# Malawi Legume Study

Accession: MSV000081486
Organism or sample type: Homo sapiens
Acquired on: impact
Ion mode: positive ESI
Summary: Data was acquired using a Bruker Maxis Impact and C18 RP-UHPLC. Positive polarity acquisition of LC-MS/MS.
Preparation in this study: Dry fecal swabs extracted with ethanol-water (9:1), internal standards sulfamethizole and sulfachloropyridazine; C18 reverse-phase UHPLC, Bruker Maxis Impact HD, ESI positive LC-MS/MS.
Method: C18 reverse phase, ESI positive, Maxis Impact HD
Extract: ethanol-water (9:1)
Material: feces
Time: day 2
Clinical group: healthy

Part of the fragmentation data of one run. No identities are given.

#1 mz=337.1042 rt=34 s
86.103 5
93.062 6
121.951 5
130.064 5
136.075 4
138.057 7
148.096 4
163.072 4
182.065 7
209.114 4
211.145 4
218.132 6
236.940 5
241.000 6
257.056 4
269.203 5
303.146 4
320.120 4
332.861 4
335.093 8
335.206 6
337.104 100

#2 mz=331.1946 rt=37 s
83.064 8
105.032 9
123.054 45
131.973 9
136.061 40
140.077 8
149.039 13
149.061 100
150.063 11
162.088 11
169.126 11
183.118 8
197.129 16
225.123 28
233.980 8
277.064 10
289.938 9
296.142 10
314.184 9
314.264 8
329.220 11
331.193 14

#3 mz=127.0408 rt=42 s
81.033 4
82.065 5
84.961 36
102.969 5
103.954 5
105.067 6
113.032 4
114.972 7
120.972 5
124.038 5
127.039 100

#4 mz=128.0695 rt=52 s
109.028 39
128.068 100

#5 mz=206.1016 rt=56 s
117.074 2
118.065 7
130.066 3
132.079 7
140.043 2
144.081 11
145.083 3
146.059 32
159.092 5
160.126 2
170.061 8
187.958 2
188.034 4
188.071 100
189.075 9

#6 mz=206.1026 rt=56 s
118.064 5
130.065 3
132.081 4
142.065 2
144.080 7
146.060 20
159.093 9
170.058 4
188.035 3
188.071 100
189.073 11

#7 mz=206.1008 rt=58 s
117.058 2
118.064 13
130.063 2
132.080 5
144.083 7
146.060 33
147.063 3
159.091 6
170.059 4
188.071 100
189.074 15

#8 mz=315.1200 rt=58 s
105.034 14
123.027 9
135.092 11
139.998 7
149.059 100
151.061 10
153.005 10
159.968 7
168.987 9
174.899 12
179.075 7
185.082 8
190.955 9
192.979 10
197.108 7
213.120 9
237.026 7
245.144 7
251.986 8
255.200 9
313.080 9
313.148 9

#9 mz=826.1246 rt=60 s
188.066 19
205.102 15
290.926 6
329.058 12
464.126 8
475.987 6
500.080 6
511.992 7
533.888 11
613.593 7
622.026 100
622.983 6
623.029 9
629.490 12
644.018 11
673.630 6
701.980 6
724.013 7
743.773 6
752.890 6
756.436 6
757.084 7

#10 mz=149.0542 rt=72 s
91.053 82
96.962 74
105.031 85
105.044 76
110.082 56
122.036 88
127.017 71
129.019 74
130.084 47
132.001 59
133.036 74
139.037 100
140.029 71

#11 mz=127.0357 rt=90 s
84.958 100
102.946 68
102.973 74

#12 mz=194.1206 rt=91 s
107.047 22
133.086 5
135.048 26
136.929 7
141.969 7
146.992 5
148.035 6
154.057 12
156.983 6
161.060 8
164.983 12
167.065 7
170.944 11
170.968 10
171.957 7
176.214 9
177.014 7
183.092 12
189.005 7
194.118 100

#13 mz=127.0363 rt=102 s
84.044 6
84.959 49
102.969 11
113.032 5
127.040 100

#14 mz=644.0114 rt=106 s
164.040 7
198.061 6
235.929 8
257.109 6
333.157 6
338.135 7
339.013 6
339.146 6
439.990 6
466.344 6
494.596 7
517.698 7
556.879 7
571.462 8
578.057 7
578.476 7
601.257 7
622.026 7
637.202 8
641.013 7
641.520 6
644.011 100

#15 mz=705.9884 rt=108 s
291.937 7
325.976 8
337.095 9
341.236 7
345.246 9
443.500 9
475.048 12
478.007 9
497.510 7
547.356 8
552.415 10
552.924 7
561.447 7
568.003 7
579.186 7
586.550 9
589.086 7
602.024 8
610.097 8
636.136 8
644.009 100
644.991 12

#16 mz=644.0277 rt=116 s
122.033 57
161.070 52
289.983 86
314.920 88
315.148 79
320.891 55
357.996 69
371.019 50
388.124 52
415.106 57
437.932 100
448.054 57
452.823 60
478.951 60
481.858 52
502.573 60
542.632 55
548.013 69
548.061 55
601.539 62
602.028 69
641.721 60

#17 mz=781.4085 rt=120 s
187.110 31
201.134 10
238.117 11
241.135 8
266.904 9
314.170 8
326.179 11
367.201 14
372.960 9
376.169 9
398.885 9
401.195 9
404.130 12
519.093 9
548.381 8
553.301 18
563.285 8
565.252 10
590.013 9
761.961 9
762.147 10
781.406 100

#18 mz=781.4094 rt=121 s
187.111 26
245.119 7
278.145 7
321.672 7
335.179 8
337.153 8
340.889 7
355.195 17
367.187 12
368.201 9
373.318 7
415.973 7
427.211 6
453.896 8
467.280 7
551.331 8
553.293 12
554.284 7
595.309 8
622.041 7
668.067 6
781.409 100

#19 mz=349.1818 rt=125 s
85.961 7
86.096 6
118.956 7
133.108 7
143.059 6
152.987 6
192.945 7
216.049 6
226.077 6
231.106 7
247.065 7
272.779 6
274.020 6
285.989 7
286.149 7
299.075 6
321.089 11
323.195 6
337.203 6
347.177 13
347.250 8
349.184 100

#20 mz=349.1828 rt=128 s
100.074 6
123.042 7
129.141 6
133.032 7
169.028 6
171.037 7
171.091 6
186.088 6
187.078 8
188.133 8
202.125 5
257.159 7
279.166 6
297.001 6
301.099 9
315.152 8
318.946 10
330.184 7
331.157 10
346.901 8
347.176 18
349.188 100

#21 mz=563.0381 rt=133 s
97.024 9
224.960 7
226.048 9
271.023 10
273.011 7
282.950 8
292.975 9
293.014 100
294.016 11
295.006 9
309.240 7
311.023 10
331.040 7
345.003 21
357.010 9
361.257 7
405.053 10
467.280 8
467.965 9
481.447 10
516.180 7
541.423 8

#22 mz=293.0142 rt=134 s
98.993 4
120.081 7
127.039 4
143.000 3
151.089 4
175.117 4
183.111 5
193.046 4
220.030 3
237.037 9
238.187 6
240.009 7
246.159 3
271.022 4
273.159 5
275.076 3
275.158 4
283.263 4
287.960 3
290.018 3
291.225 4
293.017 100

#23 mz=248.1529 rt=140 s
84.077 14
85.087 10
112.113 20
113.070 7
115.081 10
119.049 11
120.054 13
123.046 7
129.140 21
131.066 8
142.088 8
155.123 31
165.024 7
207.080 11
208.854 7
210.071 19
218.127 8
225.091 79
226.090 24
229.200 59
230.177 8
248.151 100

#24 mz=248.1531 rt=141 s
84.081 5
101.071 4
112.113 4
115.105 6
119.050 7
121.103 4
129.137 20
131.006 4
135.103 4
155.115 19
187.840 3
204.114 3
210.068 4
219.021 5
225.090 100
226.091 10
227.069 4
229.202 31
230.204 7
238.813 4
240.136 6
248.152 65

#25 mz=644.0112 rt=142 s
123.041 6
139.075 7
141.070 8
191.096 6
203.084 9
212.038 8
239.005 9
329.081 7
378.935 7
380.218 8
408.045 8
431.168 10
472.077 8
473.827 8
495.286 9
514.814 7
524.151 8
532.628 16
537.214 8
581.245 9
641.005 18
644.013 100

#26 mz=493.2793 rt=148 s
129.135 5
130.143 5
155.118 5
171.047 5
172.954 5
189.127 5
240.168 8
251.066 7
265.083 9
281.142 5
291.056 5
295.071 5
319.199 4
368.846 6
383.870 7
408.449 5
446.205 4
455.755 5
464.250 10
476.254 7
491.210 9
493.285 100

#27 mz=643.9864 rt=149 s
191.022 51
204.099 64
205.142 57
225.035 68
309.106 57
313.267 53
399.043 55
427.988 51
442.501 64
444.664 83
448.485 89
466.537 72
468.946 62
520.136 57
538.642 62
541.611 100
560.465 72
562.037 68
572.259 62
583.030 53
609.800 68
638.204 55

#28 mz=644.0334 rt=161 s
179.000 62
195.114 54
257.954 50
289.059 69
297.131 63
319.171 56
336.161 56
373.082 52
397.096 50
404.115 52
410.067 60
427.194 79
433.233 56
446.097 63
446.718 65
452.962 100
466.235 50
533.261 60
585.879 79
586.959 83
619.120 69
640.285 52

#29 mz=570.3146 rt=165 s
183.110 19
185.825 21
195.101 13
201.123 15
268.959 16
276.224 28
294.222 15
298.157 18
408.885 16
414.435 14
422.038 15
457.203 13
462.216 15
480.952 15
504.752 23
509.768 13
519.805 17
527.951 16
533.315 15
534.713 14
558.648 14
570.315 100

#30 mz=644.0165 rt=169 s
129.103 9
225.130 14
242.145 10
249.014 9
264.134 12
308.993 9
320.975 15
344.989 8
353.162 8
384.699 12
419.433 14
438.289 10
476.116 11
476.438 8
482.963 11
531.058 11
561.174 11
584.581 9
602.017 11
605.030 8
642.380 14
644.020 100

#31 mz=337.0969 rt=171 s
127.058 49
135.118 65
143.118 98
157.075 51
164.071 49
165.089 61
165.145 47
170.087 80
171.115 63
176.145 63
189.045 69
222.109 53
223.040 47
237.079 67
243.162 67
278.064 47
284.154 57
285.949 78
289.884 49
331.026 47
335.182 82
335.226 100

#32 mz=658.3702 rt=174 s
124.083 17
126.055 15
135.095 15
165.095 14
174.944 16
175.974 15
247.153 17
268.125 16
284.048 15
309.949 18
360.124 15
383.237 14
392.856 17
397.824 18
438.148 14
558.262 18
564.887 21
578.517 21
593.631 15
621.239 18
655.116 16
658.371 100

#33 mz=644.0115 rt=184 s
113.094 8
140.068 12
182.996 11
187.147 8
208.067 9
215.139 9
279.068 8
309.191 10
312.840 8
327.015 10
429.339 9
430.032 9
434.741 10
480.325 11
520.455 9
534.044 9
599.700 9
628.350 9
635.761 9
641.003 9
641.352 11
644.010 100

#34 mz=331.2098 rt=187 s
86.104 5
99.986 3
147.044 4
149.025 4
149.060 8
174.103 3
191.044 3
195.135 4
211.144 3
217.969 3
241.113 5
263.051 4
271.937 4
274.162 3
279.005 4
283.086 3
303.091 3
311.090 4
318.181 4
328.722 5
329.193 19
331.209 100

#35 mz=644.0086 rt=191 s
159.113 7
175.036 7
216.093 11
217.063 10
232.085 7
238.119 8
265.122 10
320.963 8
321.993 7
349.236 7
350.945 10
429.753 9
440.123 7
444.915 9
449.143 7
557.215 9
590.889 8
605.104 8
617.319 7
622.032 7
641.277 8
644.010 100

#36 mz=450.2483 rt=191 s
89.061 21
133.086 10
149.015 10
158.086 10
180.101 8
210.106 9
266.124 8
284.149 12
295.106 14
315.083 8
329.219 8
332.145 10
336.958 10
346.676 8
348.171 9
369.227 10
385.745 9
391.188 12
423.143 10
429.167 11
448.242 10
450.244 100

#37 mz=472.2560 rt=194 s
84.074 8
87.043 6
89.057 7
133.086 8
156.005 6
188.111 7
207.054 6
218.106 8
237.108 6
243.940 9
298.675 8
308.989 6
346.962 10
399.285 8
421.975 6
427.015 7
435.302 10
447.904 8
450.722 6
469.249 18
470.342 6
472.260 100

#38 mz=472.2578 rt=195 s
89.060 10
90.066 9
109.039 10
122.054 13
133.088 23
157.048 10
166.091 11
188.103 9
210.120 13
211.128 9
227.083 9
246.194 11
263.121 10
331.028 10
389.071 11
405.888 9
415.019 9
420.922 9
453.280 13
461.265 16
469.298 16
472.256 100

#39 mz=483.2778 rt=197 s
89.060 100
101.070 52
110.072 73
117.089 58
133.086 94
134.921 48
171.123 66
177.075 52
177.115 72
188.104 88
199.125 53
219.113 55
229.093 48
232.137 55
264.136 52
271.068 52
340.186 48
396.911 56
402.261 50
421.473 55
438.291 56
453.195 72

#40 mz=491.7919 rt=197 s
89.061 38
123.997 31
133.037 26
133.086 100
142.943 36
166.087 50
177.113 32
229.163 31
254.145 41
274.694 45
298.161 24
305.113 26
350.033 35
365.913 43
374.271 42
383.230 27
407.045 26
444.982 45
465.213 28
472.275 28
489.731 26
490.237 25

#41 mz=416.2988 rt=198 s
89.060 7
121.104 8
126.054 7
135.118 10
144.104 8
157.896 8
237.198 8
240.008 9
249.762 7
263.080 7
263.185 10
267.049 7
267.154 8
281.163 7
283.028 8
321.204 12
358.104 8
360.204 8
414.155 10
414.249 9
414.284 12
416.298 100

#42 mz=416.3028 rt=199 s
85.030 9
85.063 6
99.983 8
113.093 8
123.110 6
127.112 6
149.023 6
163.026 7
220.121 8
231.134 7
238.188 18
268.027 9
268.056 6
321.204 7
345.094 7
351.938 6
383.034 8
383.976 10
393.738 9
396.161 6
414.290 17
416.301 100

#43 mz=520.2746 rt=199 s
136.037 44
162.117 47
197.015 42
213.106 42
220.094 45
263.150 44
272.178 44
274.897 42
296.219 52
298.351 94
351.983 42
389.985 45
391.230 45
399.232 41
400.002 75
404.223 67
447.151 56
493.750 42
498.147 42
514.163 52
517.281 100
518.237 44

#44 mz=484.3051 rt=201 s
112.088 6
156.083 6
162.095 9
185.030 6
195.151 6
206.164 6
253.297 7
297.250 8
325.114 6
333.171 6
342.872 6
343.165 6
353.202 6
415.251 6
438.296 11
440.188 8
440.984 7
450.304 6
455.739 6
463.216 8
466.294 22
484.306 100

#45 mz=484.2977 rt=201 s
110.071 28
139.042 20
156.078 100
173.145 33
199.064 21
258.092 19
265.938 40
308.020 19
317.775 26
353.668 20
355.225 24
368.405 21
381.079 20
383.112 23
416.068 20
418.188 20
420.290 31
425.025 23
427.670 25
438.295 53
439.281 20
466.274 47

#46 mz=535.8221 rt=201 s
86.096 54
89.059 47
116.070 70
133.086 100
161.126 49
171.149 53
177.114 53
214.989 51
248.166 59
265.163 54
276.165 70
282.921 53
298.186 90
347.182 58
363.234 53
372.050 70
448.965 61
486.197 49
498.701 51
527.302 63
528.295 61
535.817 97

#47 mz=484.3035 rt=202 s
81.069 7
97.099 6
110.070 10
151.116 7
156.078 11
177.016 8
177.076 6
188.039 6
203.172 6
209.022 6
240.958 7
275.187 8
285.064 8
288.079 7
310.964 8
353.208 7
424.055 8
438.286 21
439.303 8
447.915 6
466.297 10
484.303 100

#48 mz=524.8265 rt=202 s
80.055 10
133.085 20
140.052 9
144.076 24
144.100 10
159.097 19
171.150 8
179.017 9
210.117 9
237.073 9
243.145 12
265.047 8
271.201 8
285.107 11
298.344 11
316.955 8
355.204 8
415.155 9
416.733 9
431.118 10
507.785 8
522.596 100

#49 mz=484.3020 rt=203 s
87.056 5
156.075 8
157.053 5
177.091 6
203.102 6
223.095 6
281.202 8
288.135 6
293.213 5
297.884 7
299.197 5
319.195 6
338.202 5
342.141 5
429.155 8
438.288 9
439.699 11
441.303 6
445.679 5
466.281 6
467.296 9
484.300 100

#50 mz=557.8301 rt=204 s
99.989 75
120.081 75
132.102 100
133.080 93
153.099 51
177.119 80
180.101 63
183.031 58
210.111 80
221.144 71
262.003 68
269.908 51
273.161 51
276.179 88
306.116 53
306.912 53
335.202 63
406.912 59
431.084 56
454.867 58
547.023 71
557.825 86

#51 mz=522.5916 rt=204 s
103.050 6
133.973 10
136.921 9
148.094 6
167.106 7
270.318 11
287.950 8
290.022 9
298.346 12
308.062 10
331.818 6
333.149 7
335.141 7
337.117 8
380.437 6
383.121 8
418.750 7
419.010 7
439.091 7
474.167 8
520.281 15
522.598 100

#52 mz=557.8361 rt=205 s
87.101 87
131.065 68
146.097 73
155.088 73
188.107 73
213.166 73
229.154 70
230.167 68
291.154 93
315.994 70
320.095 73
335.195 80
399.172 80
401.113 73
401.414 70
420.877 68
444.673 68
462.517 68
477.190 80
487.278 73
549.206 100
549.320 80

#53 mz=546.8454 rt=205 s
84.081 38
89.061 38
121.088 31
133.086 100
168.019 38
172.110 31
205.008 34
214.117 48
232.068 32
232.130 31
268.074 39
298.346 86
299.344 31
339.227 32
357.113 33
368.106 33
397.146 33
418.912 38
427.367 32
436.228 33
466.053 46
509.362 36

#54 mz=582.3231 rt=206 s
91.068 6
166.093 16
215.042 6
233.083 5
263.128 6
281.071 5
358.289 6
412.028 5
422.095 5
439.208 6
458.423 5
461.012 6
479.215 6
487.236 6
537.024 5
571.369 9
579.309 12
579.849 7
580.314 8
580.352 10
580.807 6
582.323 100

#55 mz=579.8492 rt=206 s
89.059 80
133.084 53
144.072 26
180.117 29
237.131 28
254.146 32
282.964 30
298.674 33
313.671 28
314.188 32
320.187 39
397.487 33
404.439 29
410.145 30
437.218 46
484.545 31
529.158 27
530.115 28
547.258 32
571.345 100
571.827 41
579.846 38

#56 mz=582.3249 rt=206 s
133.087 8
135.010 4
177.112 11
210.119 7
233.073 5
249.161 4
276.160 6
293.045 6
316.912 4
348.201 4
462.253 7
511.172 4
513.063 5
564.299 4
567.239 5
571.333 11
571.850 8
572.344 5
579.309 11
579.843 17
580.345 12
582.324 100

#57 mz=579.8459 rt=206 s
90.969 33
102.982 33
133.084 43
144.074 46
177.109 54
221.140 33
275.009 39
280.941 33
296.894 36
371.112 47
402.664 37
411.105 53
446.308 42
462.278 37
481.497 34
486.260 36
513.936 39
567.279 43
571.336 38
577.216 41
577.378 64
579.843 100

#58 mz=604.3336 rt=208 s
89.062 3
119.089 3
133.079 3
136.989 3
159.085 3
173.137 3
225.103 3
276.133 3
320.188 3
423.117 4
456.151 3
511.232 4
556.344 3
593.341 4
593.854 6
594.340 4
594.864 3
601.323 12
601.857 20
602.283 3
602.357 13
604.336 100

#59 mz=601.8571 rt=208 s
76.040 26
89.046 31
89.059 76
131.070 37
144.075 47
177.114 53
221.139 44
276.159 43
283.170 26
359.183 26
403.856 28
415.875 28
416.949 31
421.302 27
472.289 44
474.959 31
531.977 27
536.438 38
578.231 31
582.900 35
593.339 30
601.863 100

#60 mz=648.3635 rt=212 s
89.060 14
133.085 12
229.141 6
254.144 7
275.101 7
283.084 6
337.109 6
339.204 5
347.024 6
398.252 5
439.007 6
457.690 5
493.936 5
529.455 6
545.524 6
615.865 7
645.363 6
645.833 8
645.883 23
646.351 10
646.392 19
648.365 100

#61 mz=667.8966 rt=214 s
89.059 74
152.070 35
166.093 38
171.095 29
177.112 48
188.111 33
246.951 31
261.121 26
283.270 37
289.165 28
295.690 29
342.206 25
367.132 38
407.948 28
487.041 26
581.012 29
622.033 100
623.063 29
657.407 50
657.909 26
659.385 41
665.909 29

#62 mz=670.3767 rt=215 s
89.058 14
149.056 13
165.110 13
221.146 12
256.189 10
269.161 20
287.177 9
303.175 10
324.979 10
352.420 10
363.186 10
411.214 10
439.274 10
457.962 10
461.146 10
589.612 11
622.030 19
660.384 15
667.367 10
667.885 20
668.399 16
670.374 100

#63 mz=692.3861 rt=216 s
89.062 19
133.085 13
144.074 7
174.073 6
185.054 6
254.143 7
279.121 6
333.159 6
510.769 7
533.145 6
573.248 7
588.904 6
637.657 6
667.877 6
681.400 15
681.819 6
682.414 7
688.876 7
689.822 6
689.910 24
690.419 13
692.388 100
